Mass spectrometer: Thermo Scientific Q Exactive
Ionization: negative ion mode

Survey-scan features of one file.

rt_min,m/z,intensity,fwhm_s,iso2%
5.76,179.038,1.1e6,3,-
5.76,418.974,4.1e5,2,-
5.77,320.997,5.0e6,3,7
5.77,200.054,4.4e6,3,-
5.77,403.000,4.0e6,3,-
5.77,119.017,1.6e6,3,-
5.77,140.963,1.0e7,2,-
5.77,485.003,2.2e6,3,10
5.77,567.006,1.6e6,3,-
5.77,222.913,1.4e6,2,-
5.77,99.006,6.0e5,2,-
5.77,223.124,4.1e5,4,-
5.78,141.071,8.5e6,2,-
5.78,127.001,3.1e6,24,-
5.78,127.997,2.3e6,21,-
5.78,116.973,1.7e6,13,-
5.78,649.009,1.3e6,3,-
5.78,731.012,6.8e5,3,-
5.78,118.970,6.3e5,12,-
5.79,140.964,1.1e7,8,-
5.79,209.004,7.1e5,15,-
5.80,304.854,1.9e6,7,-
5.80,222.914,1.6e6,6,-
5.80,291.007,9.3e5,16,-
5.80,305.190,4.3e5,4,-
5.81,386.784,1.2e6,7,-
5.81,373.010,7.8e5,13,-
5.81,280.978,4.5e5,8,-
5.83,305.023,2.4e8,15,1
5.83,879.546,1.3e6,7,-
5.83,141.041,5.5e5,9,-
5.83,362.982,5.4e5,11,-
5.84,387.026,1.9e8,13,2
5.84,223.020,1.8e8,17,-
5.84,469.029,1.1e8,12,3
5.84,551.032,7.2e7,11,3
5.84,920.045,2.1e6,7,-
5.84,140.962,1.7e6,3,-
5.84,387.271,1.4e6,13,-
5.84,674.037,1.2e6,10,-
